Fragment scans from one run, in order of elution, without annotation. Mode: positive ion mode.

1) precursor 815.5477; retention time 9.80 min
815.5472 100 | 813.5192 3 | 812.5767 3 | 812.5399 2 | 812.5002 2 | 811.5900 2 | 770.8207 1 | 760.4531 2 | 759.4521 2 | 679.4489 2 | 673.5056 2 | 637.4706 3 | 635.4556 2 | 629.5384 2 | 628.5219 1 | 627.5134 3 | 505.3257 2 | 389.2431 2 | 226.9462 2 | 207.9977 2 | 186.0732 2 | 185.0719 4 | 184.0700 48 | 164.0040 3 | 146.9789 2 | 117.0866 2 | 90.9753 2 | 86.0950 2

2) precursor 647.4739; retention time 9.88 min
647.4736 74 | 645.4582 100 | 645.3510 4 | 644.7564 5 | 644.7232 3 | 644.4118 6 | 644.0815 5 | 391.2405 7 | 389.2225 5 | 335.2101 9 | 334.2029 2 | 333.2004 12 | 330.8796 2 | 313.2678 7 | 232.9062 4 | 226.9473 5 | 164.9171 5 | 90.9762 2

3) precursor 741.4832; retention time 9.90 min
741.4830 100 | 739.5108 9 | 739.4547 7 | 739.1268 10 | 738.4783 7 | 722.4795 6 | 722.1227 7 | 674.4913 13 | 673.4890 26 | 599.4975 9 | 598.4805 14 | 597.4794 35 | 313.2661 5 | 265.9575 8 | 226.9471 16 | 184.0685 14 | 133.0843 5

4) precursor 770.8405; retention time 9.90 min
770.8320 43 | 745.8535 4 | 629.5224 4 | 628.5239 5 | 627.5274 8 | 430.9090 6 | 388.2542 7 | 386.2736 19 | 385.2683 40 | 362.9164 13 | 361.2637 10 | 294.9324 4 | 226.9457 34 | 185.0744 4 | 184.0699 100 | 158.9625 7 | 135.1145 5 | 131.0847 5 | 107.0869 4 | 95.0824 6

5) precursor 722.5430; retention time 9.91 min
722.5424 100 | 540.4648 1 | 226.9477 1 | 184.0700 2

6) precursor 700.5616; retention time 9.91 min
683.5583 3 | 682.5508 7 | 521.5038 5 | 520.4989 16 | 504.5042 3 | 503.4921 2 | 502.4883 6 | 490.4907 2 | 283.2782 3 | 282.2746 14 | 266.2740 2 | 265.2672 20 | 264.2649 100 | 253.2698 2 | 252.2634 9 | 226.9473 5 | 184.0700 4

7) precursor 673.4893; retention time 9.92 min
673.4890 100 | 671.4727 66 | 671.3043 2 | 670.4493 2 | 653.6652 2 | 649.4349 2 | 649.0831 3 | 648.7593 3 | 533.3780 2 | 392.2408 2 | 391.2402 6 | 389.2239 4 | 339.2815 4 | 336.2153 2 | 335.2131 10 | 333.1988 8 | 265.9568 4 | 226.9537 2 | 184.0684 2

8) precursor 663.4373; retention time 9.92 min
663.4338 100 | 661.4905 8 | 661.4430 8 | 660.4909 3 | 660.4113 7 | 489.3443 3 | 388.8423 3 | 320.8530 4 | 311.2907 5 | 310.2747 4 | 309.2744 26 | 283.2570 19 | 281.2419 3 | 264.2646 3 | 226.9464 7 | 158.9614 6

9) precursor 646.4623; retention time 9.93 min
646.4633 100 | 644.7531 7 | 644.4186 10 | 644.0816 7 | 643.7515 6 | 643.5829 6 | 643.5368 6 | 643.4215 8 | 643.1598 5 | 642.9040 9 | 631.6577 5 | 631.4139 5 | 391.2398 6 | 390.2265 5 | 389.2218 13 | 335.2183 6 | 334.2035 4 | 333.1953 21 | 330.8799 5 | 313.2679 8 | 284.2608 4 | 283.2595 7 | 226.9461 6

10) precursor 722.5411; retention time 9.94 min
722.5417 100 | 719.9757 1 | 719.4709 1 | 697.4860 1 | 664.4526 1 | 655.4842 1 | 542.4799 1 | 541.4746 1 | 540.4575 1 | 226.9493 2 | 184.0694 3 | 158.9602 1

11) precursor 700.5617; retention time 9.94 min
700.5674 2 | 698.4882 3 | 697.7812 2 | 697.4886 5 | 683.5536 4 | 682.5491 9 | 678.1048 3 | 521.5008 6 | 520.4991 18 | 504.5047 2 | 503.4958 3 | 502.4884 6 | 490.4903 3 | 312.2912 3 | 311.2949 4 | 283.2768 5 | 282.2751 16 | 266.2725 3 | 265.2677 24 | 264.2640 100 | 256.2612 3 | 253.2694 2 | 252.2647 11 | 226.9482 15 | 184.0696 10 | 158.9620 4

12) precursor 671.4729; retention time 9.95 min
671.4737 100 | 669.4630 3 | 668.6046 2 | 649.4303 3 | 649.0944 6 | 648.7646 5 | 391.2411 2 | 389.2243 5 | 339.2858 4 | 335.2144 5 | 333.1961 12 | 284.2589 2 | 265.9564 4 | 226.9503 7 | 158.9637 3 | 129.9843 2

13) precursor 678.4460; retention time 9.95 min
678.4435 100 | 676.5106 8 | 676.4474 6 | 675.4952 19 | 675.4464 19 | 675.4156 21 | 264.2626 18 | 226.9446 6 | 200.9484 10 | 184.0687 10

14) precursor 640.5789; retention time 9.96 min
640.5753 30 | 312.2944 7 | 311.2903 34 | 285.2670 2 | 284.2622 19 | 283.2588 100 | 256.2310 6 | 255.2280 32

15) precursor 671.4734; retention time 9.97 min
671.4781 100 | 669.4720 3 | 649.7675 2 | 649.4321 4 | 649.0890 3 | 648.7608 6 | 420.8114 2 | 389.2202 7 | 335.2142 3 | 333.1984 8 | 284.2626 2 | 283.2595 3 | 226.9475 4 | 158.9611 3

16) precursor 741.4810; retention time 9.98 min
741.4793 100 | 739.4854 9 | 738.5492 5 | 738.4636 10 | 672.4815 13 | 671.4781 23 | 597.4766 8 | 265.9572 12 | 226.9484 9 | 184.0694 16

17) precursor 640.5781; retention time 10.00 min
640.5777 35 | 312.2933 6 | 311.2893 32 | 285.2657 2 | 284.2620 23 | 283.2589 100 | 256.2299 6 | 255.2273 32

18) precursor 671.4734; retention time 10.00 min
671.4750 100 | 669.4610 6 | 668.4282 3 | 649.7590 4 | 649.4293 5 | 649.0892 5 | 648.7582 8 | 389.2241 5 | 362.8591 3 | 339.2884 3 | 334.1974 6 | 333.1980 11 | 265.9594 9 | 226.9464 4 | 158.9619 4 | 129.9870 3 | 90.9714 2

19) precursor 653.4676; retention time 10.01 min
653.4632 100 | 651.4172 7 | 651.0837 5 | 650.7512 5 | 650.4326 4 | 650.0902 6 | 649.7606 8 | 634.7482 5 | 634.4188 4 | 634.0826 8 | 373.2253 8 | 318.2075 6 | 317.2044 23 | 311.2902 13 | 298.2863 4 | 297.2741 17 | 284.2615 4 | 283.2580 29 | 269.2442 13 | 255.2330 3 | 243.9388 3 | 226.9490 5 | 158.9641 7

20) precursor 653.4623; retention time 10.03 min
653.4641 100 | 651.4008 7 | 651.0798 7 | 650.4224 5 | 650.0930 9 | 649.7629 9 | 634.4211 5 | 634.0781 8 | 373.2231 6 | 337.2743 5 | 318.2116 8 | 317.2018 29 | 312.2988 5 | 311.2876 21 | 298.2763 5 | 297.2728 20 | 284.2612 7 | 283.2591 37 | 269.2437 23 | 243.9391 5 | 226.9474 12 | 158.9626 8

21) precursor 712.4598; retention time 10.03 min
712.4660 100 | 710.6466 5 | 709.7621 4 | 709.4418 5 | 693.1309 5 | 652.4587 9 | 645.4612 5 | 592.3457 5 | 574.4813 5 | 573.4766 19 | 528.4617 9 | 312.2961 6 | 311.2886 18 | 226.9498 7 | 158.9584 6

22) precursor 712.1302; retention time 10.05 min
712.1315 100 | 710.4670 5 | 664.4305 9 | 653.4553 8 | 652.4484 7 | 607.3868 8 | 591.3457 5 | 574.4850 8 | 573.4769 22 | 551.3244 9 | 528.4707 15 | 330.8757 5 | 311.2903 18 | 158.9622 10 | 146.9790 9

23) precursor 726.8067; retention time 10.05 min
726.8045 100 | 724.5457 27 | 724.4940 5 | 723.5414 31 | 687.4346 6 | 686.4253 32 | 685.4227 56 | 683.1199 6 | 664.4454 5 | 540.4684 7 | 456.8314 5 | 390.8491 6 | 337.2665 6 | 320.8584 9 | 252.8725 6 | 226.9498 6 | 184.0700 6

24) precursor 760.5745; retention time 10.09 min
760.5709 10 | 623.4886 3 | 622.4855 2 | 621.4752 3 | 226.9476 4 | 185.0737 5 | 184.0707 100 | 164.0042 3

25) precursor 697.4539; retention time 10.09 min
697.4592 100 | 679.4332 5 | 627.4294 5 | 621.5143 9 | 620.5128 16 | 445.2780 6 | 312.2908 10 | 311.2914 66 | 264.2651 6 | 226.9496 28 | 218.9194 6 | 216.9192 5 | 184.0696 9 | 158.9617 9

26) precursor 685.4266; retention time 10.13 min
685.4274 55 | 683.7845 24 | 683.4506 71 | 683.2894 3 | 683.1135 100 | 682.7803 87 | 682.4367 3 | 226.9485 8 | 184.0702 10

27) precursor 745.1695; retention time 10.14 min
745.1689 100 | 743.4811 16 | 742.8182 5 | 742.4910 6 | 742.1484 8 | 741.8152 9 | 741.4766 17 | 726.8098 9 | 606.5604 5 | 605.5456 14 | 601.5075 6 | 600.5046 8 | 496.3240 5 | 452.7900 5 | 401.9279 6 | 361.2722 5 | 265.9598 13 | 265.2486 5 | 226.9495 15 | 158.9583 5 | 129.9877 5 | 95.0862 6

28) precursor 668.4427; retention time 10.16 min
668.4417 100 | 666.5903 15 | 665.7430 5 | 362.9243 5 | 352.8239 5 | 310.2739 7 | 309.2753 42 | 284.2627 11 | 283.2598 33 | 226.9490 61 | 158.9615 36 | 90.9754 16

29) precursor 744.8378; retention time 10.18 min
744.8307 100 | 742.5268 6 | 742.1973 4 | 742.1547 5 | 741.8118 8 | 741.4781 16 | 741.1475 17 | 606.5586 6 | 605.5356 20 | 603.5192 5 | 600.4962 6 | 462.2549 5 | 361.2662 21 | 265.9589 17 | 226.9464 13 | 203.1772 4 | 184.0669 9 | 158.9607 5 | 129.9831 5

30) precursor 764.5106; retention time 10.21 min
762.8087 3 | 762.1666 2 | 761.8311 6 | 761.5806 4 | 761.5006 12 | 761.1644 17 | 760.8329 7 | 746.1600 3 | 745.1731 3 | 625.5026 10 | 624.4977 43 | 623.4944 100 | 385.2668 4 | 354.2753 3 | 313.2695 7 | 239.2338 6 | 226.9475 6 | 185.0741 5 | 184.0700 28 | 164.0054 2 | 131.0822 2 | 119.0831 4 | 117.0679 3 | 101.0695 3 | 95.0838 2 | 93.0686 2 | 91.0512 2 | 81.0704 3

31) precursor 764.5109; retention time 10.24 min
762.8113 3 | 762.1665 2 | 761.8335 3 | 761.4967 7 | 761.1644 9 | 760.8303 6 | 746.4916 3 | 625.4995 8 | 624.4988 42 | 623.4942 100 | 385.2682 4 | 354.2731 4 | 313.2706 5 | 282.2773 2 | 239.2343 7 | 226.9482 4 | 201.1606 2 | 185.0751 5 | 184.0708 19 | 164.0051 2 | 145.0979 3 | 133.1008 2 | 131.0840 2 | 121.0978 2 | 95.0846 3 | 91.0532 2

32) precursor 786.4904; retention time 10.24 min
786.4941 89 | 784.8412 12 | 783.5561 10 | 761.5114 5 | 761.1691 8 | 760.8326 6 | 745.4537 7 | 744.4549 31 | 743.4500 51 | 724.4911 6 | 723.4860 5 | 664.4863 7 | 663.4798 6 | 647.4785 15 | 646.4769 47 | 645.4731 100 | 625.5051 6 | 624.4963 17 | 623.4921 32 | 599.4978 5 | 487.2213 8 | 415.2111 5 | 239.2341 6 | 226.9485 12 | 184.0712 32 | 164.0059 84 | 146.9811 14 | 120.9642 28

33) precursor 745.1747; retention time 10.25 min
745.1686 100 | 743.5382 10 | 742.5154 14 | 742.4675 4 | 742.1554 5 | 741.8201 8 | 741.4936 19 | 675.5059 4 | 606.5493 5 | 605.5389 14 | 605.4826 4 | 600.4929 5 | 361.2651 12 | 265.9579 11 | 226.9460 6 | 184.0707 8 | 129.9862 4

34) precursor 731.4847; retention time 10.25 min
731.4784 94 | 320.8542 8 | 252.8761 8 | 226.9458 29 | 185.0714 10 | 184.0707 100 | 184.0439 7 | 158.9610 14

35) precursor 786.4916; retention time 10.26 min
786.4962 81 | 784.8454 5 | 784.5742 6 | 784.4844 7 | 783.5557 13 | 761.4874 5 | 761.1703 5 | 744.4539 29 | 743.4492 53 | 724.4895 6 | 649.5125 8 | 647.4775 11 | 646.4776 59 | 645.4758 100 | 625.5015 6 | 624.4981 21 | 623.4932 43 | 600.4899 5 | 599.4866 6 | 579.5158 5 | 487.2163 7 | 415.2165 9 | 243.9385 7 | 226.9495 13 | 184.0680 17 | 164.0056 81 | 146.9794 16 | 120.9645 42

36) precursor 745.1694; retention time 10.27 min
745.1695 100 | 743.5262 9 | 742.5125 11 | 742.1422 11 | 741.8137 13 | 741.4904 16 | 675.5081 6 | 606.5436 6 | 605.5447 14 | 388.2576 6 | 361.2704 12 | 265.9591 12 | 226.9476 10 | 184.0701 8

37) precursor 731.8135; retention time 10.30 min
731.8159 100 | 729.5016 7 | 456.8314 6 | 320.8587 6 | 252.8734 6 | 226.9475 30 | 185.0751 6 | 184.0708 80 | 158.9623 15

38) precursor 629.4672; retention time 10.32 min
629.4660 100 | 627.5717 2 | 626.5593 5 | 589.4383 2 | 559.4927 4 | 558.4797 8 | 374.2342 3 | 373.2261 8 | 370.3271 4 | 318.2038 3 | 317.2027 12 | 313.2718 3 | 284.2586 3 | 283.2594 9 | 255.2294 2 | 226.9480 10 | 158.9627 10 | 90.9749 8

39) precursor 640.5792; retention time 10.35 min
640.5784 26 | 638.7542 12 | 312.2939 7 | 311.2905 27 | 285.2640 3 | 284.2634 19 | 283.2600 100 | 256.2308 6 | 255.2283 30 | 129.9855 3

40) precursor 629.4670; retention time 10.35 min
629.4675 100 | 627.3915 2 | 626.5604 7 | 559.4867 3 | 558.4738 7 | 374.2392 2 | 373.2289 9 | 370.3259 6 | 318.2084 5 | 317.2035 19 | 313.2698 3 | 311.2806 2 | 284.2571 2 | 283.2611 10 | 255.2300 2 | 226.9475 10 | 158.9603 4 | 90.9753 3

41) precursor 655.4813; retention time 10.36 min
655.4810 100 | 653.7662 9 | 653.4330 14 | 373.2273 2 | 339.2871 2 | 319.2200 2 | 317.2010 9 | 312.2928 3 | 311.2926 10 | 298.2808 3 | 297.2763 11 | 284.2593 2 | 283.2587 23 | 270.2493 2 | 269.2443 12 | 255.2309 2 | 226.9487 6 | 216.9195 2 | 158.9634 4

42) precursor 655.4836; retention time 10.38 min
655.4824 100 | 653.7684 9 | 653.4348 5 | 652.5786 2 | 374.2326 3 | 373.2332 10 | 339.2923 3 | 319.2125 2 | 318.2076 4 | 317.2027 17 | 312.2978 3 | 311.2914 10 | 297.2751 10 | 284.2662 3 | 283.2592 19 | 270.2454 2 | 269.2441 6 | 255.2290 3 | 226.9498 2 | 216.9204 2 | 158.9630 2 | 90.9758 2

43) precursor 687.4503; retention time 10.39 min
687.4539 100 | 685.5613 6 | 685.4235 22 | 226.9473 11 | 184.0725 16 | 158.9614 10

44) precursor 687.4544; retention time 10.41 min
687.4518 100 | 685.4252 13 | 684.6849 6 | 684.5717 7 | 226.9504 15 | 216.9186 9 | 184.0696 16 | 158.9574 15

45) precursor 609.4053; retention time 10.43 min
609.4058 100 | 606.4424 4 | 283.2568 9 | 265.9554 7 | 226.9434 10 | 200.9468 11 | 158.9613 19 | 129.9861 21 | 90.9746 6

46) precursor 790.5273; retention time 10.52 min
790.5184 8 | 788.5140 8 | 787.4984 11 | 744.4630 7 | 651.5117 12 | 650.5168 60 | 649.5119 100 | 646.4828 9 | 385.2747 7 | 265.2474 6 | 184.0719 14 | 171.1153 5 | 164.0060 9 | 105.0691 6

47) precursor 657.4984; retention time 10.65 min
657.4990 100 | 655.5938 8 | 655.4875 6 | 655.4327 2 | 654.5920 9 | 339.2817 2 | 321.2373 2 | 320.2288 4 | 319.2204 12 | 312.2969 4 | 311.2925 14 | 297.2757 13 | 284.2639 6 | 283.2607 26 | 269.2446 11 | 263.2387 2 | 255.2295 4 | 252.8712 3 | 226.9457 4 | 216.9182 4

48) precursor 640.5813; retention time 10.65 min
640.5800 35 | 312.2986 7 | 311.2902 35 | 285.2664 2 | 284.2631 20 | 283.2604 100 | 265.9584 3 | 256.2328 8 | 255.2298 30 | 226.9490 4 | 158.9627 3 | 129.9858 4

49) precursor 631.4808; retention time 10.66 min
631.4823 66 | 629.7563 24 | 629.5506 5 | 629.5045 5 | 629.4223 33 | 629.3682 24 | 629.3141 5 | 629.0900 65 | 628.7521 65 | 628.4238 6 | 375.2486 4 | 362.9218 8 | 319.2203 9 | 226.9489 100 | 158.9627 47 | 90.9767 9

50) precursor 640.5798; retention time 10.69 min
640.5811 45 | 312.2952 9 | 311.2910 39 | 284.2634 20 | 283.2599 100 | 265.9619 3 | 256.2322 8 | 255.2287 37 | 226.9469 4 | 158.9632 3 | 129.9826 3 | 90.9764 3

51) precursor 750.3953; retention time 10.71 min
713.3798 2 | 712.3727 18 | 711.3712 50 | 710.3751 46 | 709.3717 100 | 226.9491 3

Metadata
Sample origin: Mus musculus
Instrument: impact
Preparation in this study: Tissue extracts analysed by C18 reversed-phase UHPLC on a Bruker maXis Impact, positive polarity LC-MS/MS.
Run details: treatment: GBS colonization; method: C18 RP-UHPLC positive maXis Impact; material: uterus
Keywords: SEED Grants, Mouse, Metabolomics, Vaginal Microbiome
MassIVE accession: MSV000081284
